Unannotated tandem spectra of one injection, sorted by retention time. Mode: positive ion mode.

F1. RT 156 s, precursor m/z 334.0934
Ion m/z	int
85.103	0.054
105.032	0.044
143.060	0.044
149.060	1.000
150.063	0.140
151.060	0.062
179.002	0.048
190.932	0.041
197.007	0.047
198.108	0.024
207.153	0.022
215.027	0.080
217.029	0.024
233.081	0.033
239.009	0.031
241.997	0.028
249.105	0.031
258.937	0.024
266.933	0.051
274.188	0.030
285.065	0.039
324.798	0.022

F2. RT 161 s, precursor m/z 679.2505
Ion m/z	int
208.236	0.026
293.002	0.024
336.231	0.020
337.106	0.526
338.105	0.102
365.136	1.000
366.108	0.026
366.143	0.135
410.105	0.020
488.990	0.020
497.936	0.031
575.444	0.024
579.466	0.027
634.942	0.021
635.346	0.020
638.052	0.030
646.041	0.028

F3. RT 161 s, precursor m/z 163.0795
Ion m/z	int
101.094	0.120
105.032	1.000
109.949	0.140
111.022	0.185
138.994	0.085
139.982	0.130
140.028	0.095
145.009	0.140
154.973	0.130

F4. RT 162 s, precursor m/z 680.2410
Ion m/z	int
78.107	0.025
105.034	0.024
337.103	0.410
338.109	0.136
339.117	0.028
365.085	0.022
365.136	1.000
366.136	0.187
367.136	0.032
443.321	0.025
444.095	0.022
455.847	0.021
464.734	0.024
580.886	0.022
590.740	0.023
609.007	0.021

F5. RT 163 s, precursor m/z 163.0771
Ion m/z	int
105.034	0.692
123.043	0.061
136.949	0.068
139.982	0.045
140.065	0.082
141.033	0.061
141.979	0.063
150.979	0.074
157.983	0.074
163.076	1.000

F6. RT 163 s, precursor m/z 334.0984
Ion m/z	int
99.117	0.036
99.991	0.020
105.034	0.081
144.907	0.033
149.031	0.035
149.059	1.000
150.063	0.117
151.064	0.024
243.959	0.021
255.936	0.022
258.885	0.020
268.069	0.027
313.014	0.021
331.116	0.027
334.097	0.070

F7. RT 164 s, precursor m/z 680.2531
Ion m/z	int
102.058	0.033
105.007	0.024
311.060	0.025
322.833	0.032
328.878	0.025
337.105	0.568
337.153	0.029
338.114	0.054
354.884	0.021
365.137	1.000
366.143	0.252
367.154	0.033
427.120	0.021
433.954	0.028
437.925	0.029
479.899	0.029
481.936	0.022
514.052	0.029
535.853	0.023
637.536	0.022
638.035	0.033

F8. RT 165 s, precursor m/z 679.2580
Ion m/z	int
258.079	0.021
337.102	0.529
338.109	0.072
339.118	0.047
365.136	1.000
366.102	0.041
366.139	0.142
367.141	0.027
530.321	0.025
548.978	0.020

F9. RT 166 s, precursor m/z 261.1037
Ion m/z	int
124.970	0.432
164.021	0.432
175.998	1.000
195.021	0.432
211.911	0.454
250.866	0.432
250.973	0.614
257.906	0.364

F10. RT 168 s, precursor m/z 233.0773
Ion m/z	int
105.033	0.249
113.961	0.041
144.999	0.045
146.941	0.045
157.045	0.064
163.072	0.046
163.110	0.036
168.918	0.045
173.078	0.040
175.044	0.045
179.005	0.074
187.033	0.029
190.978	0.041
209.068	0.125
215.022	0.038
226.950	0.045
228.888	0.062
233.080	1.000

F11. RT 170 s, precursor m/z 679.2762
Ion m/z	int
105.036	0.025
135.006	0.027
136.963	0.026
163.069	0.026
271.837	0.024
304.883	0.028
337.104	0.634
338.110	0.169
338.210	0.022
339.108	0.035
365.135	1.000
365.661	0.024
366.140	0.280
413.972	0.022
425.203	0.025
476.562	0.027
551.076	0.024
556.004	0.026
608.880	0.030
628.928	0.023
629.651	0.027
637.537	0.037

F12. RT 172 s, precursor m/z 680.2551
Ion m/z	int
156.830	0.025
332.037	0.022
333.841	0.031
337.104	0.396
338.108	0.208
365.079	0.039
365.137	1.000
366.014	0.042
366.139	0.171
367.138	0.070
372.912	0.022
445.822	0.022
462.747	0.029
465.970	0.027
470.521	0.022
484.105	0.024
504.560	0.042
584.312	0.023
594.164	0.022
609.847	0.022
612.133	0.026
659.031	0.028

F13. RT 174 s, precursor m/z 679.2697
Ion m/z	int
161.017	0.037
213.099	0.026
253.011	0.027
316.791	0.032
337.104	0.580
338.103	0.103
341.021	0.023
348.115	0.022
365.050	0.024
365.136	1.000
366.139	0.173
367.140	0.065
419.018	0.029
438.504	0.026
458.963	0.023
469.054	0.035
498.038	0.023
524.063	0.023
553.034	0.032
577.657	0.026
613.926	0.028
631.054	0.026

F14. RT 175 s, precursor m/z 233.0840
Ion m/z	int
105.032	1.000
153.032	0.119
176.034	0.220
195.984	0.149
197.009	0.107
207.051	0.125
208.777	0.244
208.929	0.149
209.057	0.292
209.930	0.208
215.024	0.304
218.069	0.196

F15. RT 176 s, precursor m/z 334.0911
Ion m/z	int
81.032	0.021
87.105	0.022
105.031	0.050
149.059	1.000
150.061	0.068
189.044	0.024
197.012	0.034
261.049	0.025
305.085	0.022
315.062	0.021
334.094	0.192

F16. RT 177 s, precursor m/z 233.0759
Ion m/z	int
105.028	0.048
115.061	0.043
136.952	0.033
147.115	0.035
197.012	0.038
201.141	0.057
204.029	0.044
208.985	0.035
209.062	0.136
215.019	0.114
216.940	0.038
219.070	0.035
220.063	0.025
225.070	0.035
231.035	0.029
231.273	0.044
233.077	1.000

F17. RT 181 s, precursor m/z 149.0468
Ion m/z	int
95.048	0.030
105.033	1.000
106.039	0.043
112.909	0.030
117.020	0.050
120.024	0.028
121.086	0.030
128.022	0.042
131.999	0.054
144.984	0.038

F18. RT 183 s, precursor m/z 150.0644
Ion m/z	int
81.068	0.138
89.060	0.121
91.046	0.152
93.037	0.143
95.048	0.116
105.035	1.000
106.033	0.174
122.015	0.116
132.005	0.205
133.029	0.143
150.061	0.692

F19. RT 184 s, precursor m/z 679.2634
Ion m/z	int
337.106	0.423
338.104	0.061
365.091	0.031
365.138	1.000
366.103	0.030
366.140	0.196
487.959	0.025

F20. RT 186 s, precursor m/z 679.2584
Ion m/z	int
123.052	0.021
135.002	0.023
160.047	0.027
169.004	0.022
231.007	0.020
264.893	0.021
321.038	0.021
337.033	0.024
337.104	0.476
338.108	0.062
359.863	0.026
362.769	0.020
365.136	1.000
366.140	0.263
366.256	0.021
367.143	0.050
417.156	0.028
421.189	0.022
422.814	0.026
426.949	0.020
517.383	0.028

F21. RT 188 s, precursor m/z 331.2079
Ion m/z	int
105.033	0.109
123.121	0.027
149.060	1.000
150.063	0.091
150.999	0.026
198.229	0.026
223.086	0.020
225.148	0.027
238.993	0.021
244.019	0.024
331.209	0.427

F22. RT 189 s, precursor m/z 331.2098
Ion m/z	int
105.030	0.043
149.016	0.023
149.060	1.000
150.063	0.107
197.030	0.023
215.019	0.033
263.331	0.022
282.077	0.039
301.733	0.022
313.944	0.022
315.118	0.029
329.190	0.046
331.209	0.519

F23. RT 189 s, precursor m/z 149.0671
Ion m/z	int
105.034	1.000
106.035	0.053
115.021	0.061
136.046	0.059
146.962	0.053

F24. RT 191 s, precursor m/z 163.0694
Ion m/z	int
105.036	0.276
106.035	0.041
128.052	0.073
137.039	0.071
140.988	0.091
148.058	0.087
160.970	0.048
161.077	0.077
163.073	1.000

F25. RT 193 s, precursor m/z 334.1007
Ion m/z	int
105.033	0.144
133.106	0.028
149.059	1.000
150.061	0.094
172.949	0.023
188.919	0.026
196.962	0.030
197.017	0.024
198.971	0.024
215.024	0.039
222.873	0.031
228.924	0.023
238.802	0.024
239.210	0.023
252.979	0.030
270.983	0.028
277.090	0.028
282.085	0.038
291.082	0.023
312.012	0.026
332.212	0.047
334.098	0.107

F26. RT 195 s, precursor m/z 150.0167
Ion m/z	int
84.976	0.222
95.048	0.163
105.032	1.000
106.017	0.193
106.037	0.518
114.984	0.126
150.016	0.244

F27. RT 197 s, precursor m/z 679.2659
Ion m/z	int
150.061	0.026
170.994	0.029
172.945	0.022
208.074	0.030
211.073	0.022
215.019	0.026
217.903	0.027
255.044	0.025
310.961	0.022
337.058	0.032
337.103	0.660
338.105	0.051
355.113	0.038
364.889	0.023
365.136	1.000
366.140	0.208
369.991	0.050
416.806	0.027
558.383	0.028

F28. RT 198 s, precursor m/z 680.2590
Ion m/z	int
267.332	0.027
278.004	0.023
285.076	0.024
337.103	0.548
338.105	0.068
339.118	0.029
365.041	0.022
365.079	0.034
365.136	1.000
366.139	0.245
367.144	0.045
472.560	0.022
513.908	0.023
572.537	0.021
612.817	0.027

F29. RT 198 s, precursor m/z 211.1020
Ion m/z	int
105.033	0.468
106.041	0.071
106.874	0.061
146.991	0.067
148.970	0.054
149.011	0.108
149.059	1.000
150.061	0.061
188.929	0.061
190.021	0.074
194.916	0.067
204.979	0.064

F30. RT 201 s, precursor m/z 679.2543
Ion m/z	int
105.034	0.041
149.057	0.024
249.051	0.022
295.064	0.023
306.939	0.021
337.062	0.040
337.107	0.594
338.103	0.114
339.115	0.022
365.137	1.000
366.138	0.160
367.145	0.050
401.991	0.022
428.954	0.022
550.975	0.040
557.956	0.024

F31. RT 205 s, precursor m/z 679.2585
Ion m/z	int
135.906	0.032
163.071	0.024
187.069	0.030
194.979	0.033
215.020	0.022
289.843	0.026
315.267	0.023
337.103	0.519
338.098	0.055
347.956	0.023
365.135	1.000
366.139	0.245
398.919	0.024
401.949	0.025
463.068	0.026
467.154	0.026
528.068	0.028
574.850	0.026
600.916	0.024
609.171	0.027
611.085	0.026
663.990	0.023

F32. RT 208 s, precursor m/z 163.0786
Ion m/z	int
105.033	1.000
106.032	0.130
116.056	0.058
121.030	0.095
122.098	0.061
124.020	0.052
131.970	0.075
137.057	0.164
139.984	0.121
140.055	0.086
155.024	0.052
161.047	0.109
163.075	0.824

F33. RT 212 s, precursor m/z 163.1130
Ion m/z	int
83.083	0.146
105.034	1.000
106.039	0.241
110.015	0.152
126.964	0.152
151.071	0.209
152.074	0.228

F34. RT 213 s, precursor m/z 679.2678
Ion m/z	int
121.025	0.024
178.016	0.023
210.905	0.024
215.016	0.026
301.939	0.024
333.198	0.024
337.106	0.574
338.085	0.050
338.109	0.043
338.151	0.023
365.136	1.000
365.933	0.033
366.138	0.136
420.044	0.024
444.023	0.021
486.919	0.031
502.213	0.028
506.746	0.021
617.062	0.027
634.990	0.025
637.355	0.029
637.551	0.047

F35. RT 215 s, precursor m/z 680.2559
Ion m/z	int
337.104	0.646
338.108	0.073
365.070	0.030
365.135	1.000
366.136	0.215
367.137	0.021
387.837	0.021

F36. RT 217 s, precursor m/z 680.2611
Ion m/z	int
178.998	0.026
207.108	0.024
337.067	0.067
337.106	0.677
338.069	0.023
338.102	0.077
345.897	0.035
364.775	0.030
365.136	1.000
365.203	0.029
366.143	0.235
367.153	0.059
418.147	0.042
426.946	0.023
552.974	0.027
559.088	0.023
570.858	0.033
623.281	0.027
623.520	0.023
638.542	0.023
652.049	0.028
655.923	0.025

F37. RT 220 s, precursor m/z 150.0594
Ion m/z	int
77.039	0.200
105.033	1.000
106.042	0.285
107.087	0.095
114.025	0.177
122.021	0.079
126.994	0.059
140.878	0.082
150.061	0.456

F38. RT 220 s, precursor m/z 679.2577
Ion m/z	int
249.126	0.029
267.055	0.025
271.055	0.020
290.862	0.025
337.049	0.026
337.103	0.497
338.107	0.096
338.145	0.034
365.137	1.000
365.194	0.023
366.138	0.149
418.466	0.027
484.986	0.025
506.290	0.031
550.093	0.040
568.203	0.025
621.363	0.020
624.385	0.025
634.978	0.028

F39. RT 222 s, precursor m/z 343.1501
Ion m/z	int
105.033	0.220
121.064	0.024
131.019	0.021
149.057	0.024
149.100	0.026
150.892	0.022
163.076	1.000
164.079	0.155
172.958	0.030
175.002	0.021
210.855	0.027
217.941	0.025
221.120	0.033
236.910	0.026
239.063	0.023
244.945	0.021
264.835	0.023
327.172	0.035

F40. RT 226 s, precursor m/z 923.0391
Ion m/z	int
185.951	0.140
229.921	0.110
244.923	0.081
246.920	0.117
247.932	0.235
250.911	0.105
297.929	0.080
299.925	0.103
319.930	0.145
321.931	0.353
341.932	0.123
431.943	0.097
433.942	0.205
453.952	0.109
545.961	0.148
565.960	0.309
566.957	0.107
657.980	0.104
677.977	0.728
678.991	0.085
789.987	1.000
790.985	0.177

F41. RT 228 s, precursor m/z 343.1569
Ion m/z	int
105.033	0.231
105.884	0.036
106.038	0.036
107.039	0.023
123.052	0.030
163.075	1.000
164.079	0.188
193.157	0.028
223.021	0.026
229.977	0.036
272.859	0.024
280.879	0.022
300.888	0.021
303.039	0.021
341.204	0.022

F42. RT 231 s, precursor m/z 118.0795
Ion m/z	int
76.933	0.421
94.941	1.000
103.950	0.763

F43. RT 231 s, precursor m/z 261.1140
Ion m/z	int
121.029	0.080
133.970	0.054
154.942	0.080
173.016	0.063
204.030	0.077
209.066	0.108
215.022	0.091
217.005	0.071
239.222	0.048
261.112	1.000

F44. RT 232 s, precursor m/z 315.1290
Ion m/z	int
105.033	0.105
149.059	1.000
150.063	0.162

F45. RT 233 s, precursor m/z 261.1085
Ion m/z	int
142.002	0.126
142.893	0.104
180.086	0.097
213.993	0.063
245.036	0.072
261.107	1.000

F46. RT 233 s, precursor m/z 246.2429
Ion m/z	int
84.959	0.045
88.075	0.030
105.031	0.043
113.030	0.062
115.088	0.041
116.931	0.045
124.084	0.047
168.153	0.034
171.092	0.060
181.040	0.053
200.125	0.043
204.151	0.036
209.115	0.047
210.969	0.053
219.004	0.047
228.232	0.068
236.041	0.066
242.957	0.030
246.241	1.000

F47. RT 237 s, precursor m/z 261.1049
Ion m/z	int
105.036	1.000
145.004	0.607
182.948	0.357
185.116	0.625
197.039	0.518
225.140	0.464
236.917	0.607
237.019	0.339

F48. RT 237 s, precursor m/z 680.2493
Ion m/z	int
163.076	0.031
183.181	0.034
235.994	0.028
257.040	0.033
333.186	0.022
337.104	0.521
338.104	0.104
365.134	1.000
366.135	0.153
367.143	0.063
367.223	0.021
429.002	0.022
498.070	0.025
543.432	0.023
550.023	0.023
580.071	0.030
608.003	0.023

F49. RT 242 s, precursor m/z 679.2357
Ion m/z	int
163.067	0.028
194.131	0.031
214.041	0.020
238.059	0.024
283.029	0.025
337.104	0.448
338.104	0.060
339.117	0.020
364.265	0.028
364.796	0.026
365.135	1.000
366.076	0.033
366.143	0.298
367.140	0.057
409.962	0.027
452.776	0.023
480.959	0.025
570.104	0.023
602.728	0.024
637.521	0.027
650.073	0.025

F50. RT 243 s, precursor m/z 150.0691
Ion m/z	int
83.050	0.111
105.033	1.000
132.005	0.080

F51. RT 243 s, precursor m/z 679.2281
Ion m/z	int
163.082	0.025
243.099	0.025
250.993	0.023
285.066	0.027
337.057	0.038
337.104	0.694
338.063	0.022
338.108	0.093
365.037	0.021
365.135	1.000
366.141	0.209
367.138	0.036
375.981	0.028
437.973	0.024
532.596	0.022
602.092	0.021
631.801	0.022
673.111	0.026

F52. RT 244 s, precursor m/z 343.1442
Ion m/z	int
105.034	0.233
133.079	0.021
135.982	0.027
163.039	0.032
163.074	1.000
164.080	0.148
165.079	0.021
179.002	0.022
243.011	0.031
275.128	0.021
283.033	0.038

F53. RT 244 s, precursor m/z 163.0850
Ion m/z	int
105.035	1.000
118.968	0.079
121.027	0.133
121.953	0.061
135.079	0.129
146.994	0.086
152.004	0.104
152.043	0.118
161.024	0.136

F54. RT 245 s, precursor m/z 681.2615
Ion m/z	int
174.006	0.026
235.105	0.021
327.870	0.029
337.023	0.033
337.105	0.580
338.113	0.079
340.346	0.021
365.135	1.000
366.142	0.318
375.949	0.021
479.094	0.025
512.994	0.021
546.070	0.027
585.555	0.022
635.029	0.021
660.861	0.022

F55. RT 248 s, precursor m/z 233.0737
Ion m/z	int
105.035	0.191
160.988	0.087
163.078	0.048
177.054	0.062
185.063	0.058
185.929	0.060
197.020	0.048
209.071	0.122
211.940	0.056
211.980	0.050
215.023	0.077
218.067	0.098
233.077	1.000

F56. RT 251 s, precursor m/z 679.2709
Ion m/z	int
163.076	0.023
243.047	0.027
245.947	0.026
282.088	0.024
337.105	0.562
338.103	0.034
365.135	1.000
366.137	0.258
366.177	0.025
368.157	0.021
480.832	0.021
488.268	0.027
554.441	0.025
585.931	0.034
659.127	0.027
671.269	0.023

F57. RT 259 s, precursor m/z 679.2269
Ion m/z	int
176.911	0.027
282.927	0.026
290.934	0.025
306.795	0.035
315.049	0.027
318.989	0.038
337.105	0.419
338.107	0.154
346.932	0.023
365.099	0.092
365.137	1.000
365.955	0.032
366.071	0.029
366.135	0.182
367.152	0.056
507.555	0.026
530.835	0.025
535.988	0.025
588.972	0.025
609.033	0.034
614.720	0.037
654.133	0.041

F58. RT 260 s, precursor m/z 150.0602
Ion m/z	int
77.039	0.112
95.051	0.108
104.000	0.091
105.033	1.000
106.040	0.091
132.961	0.079
134.058	0.087
150.062	0.473

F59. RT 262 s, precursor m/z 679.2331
Ion m/z	int
142.949	0.037
187.030	0.029
262.908	0.028
301.013	0.035
330.977	0.028
337.053	0.064
337.106	0.534
338.105	0.249
356.222	0.027
364.838	0.047
365.135	1.000
366.137	0.418
367.156	0.028
413.240	0.035
451.019	0.033
492.955	0.028
501.414	0.034
522.608	0.042
552.218	0.028
579.967	0.028
590.727	0.034
606.041	0.028

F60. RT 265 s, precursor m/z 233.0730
Ion m/z	int
105.035	1.000
170.917	0.278
175.068	0.411
176.036	0.289
191.080	0.233
193.013	0.411
209.064	0.888

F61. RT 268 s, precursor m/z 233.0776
Ion m/z	int
105.031	0.128
123.081	0.024
151.033	0.027
163.074	0.027
179.003	0.101
184.002	0.027
200.986	0.017
205.034	0.029
209.063	0.029
215.021	0.039
218.071	0.021
233.078	1.000

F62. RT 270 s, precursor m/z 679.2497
Ion m/z	int
197.013	0.047
241.013	0.026
245.177	0.031
273.960	0.023
305.938	0.024
320.938	0.026
337.034	0.027
337.104	0.492
337.144	0.028
338.107	0.123
345.019	0.038
345.101	0.034
364.830	0.026
365.083	0.029
365.134	1.000
366.011	0.045
366.141	0.143
367.144	0.047
434.039	0.024
597.426	0.037
609.396	0.032
640.985	0.037

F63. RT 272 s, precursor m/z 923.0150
Ion m/z	int
175.991	0.056
229.921	0.078
236.967	0.044
245.938	0.046
247.935	0.220
256.966	0.048
299.929	0.044
319.933	0.051
321.926	0.111
339.941	0.046
360.934	0.050
431.952	0.075
433.951	0.075
451.943	0.062
453.949	0.072
545.959	0.056
565.966	0.244
677.977	0.437
678.979	0.068
789.991	0.510
790.987	0.078
923.014	1.000

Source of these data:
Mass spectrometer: maXis
Run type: blank
Data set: Danone fermentation study
Keywords: fecal, fermentation, fermented foods
Repository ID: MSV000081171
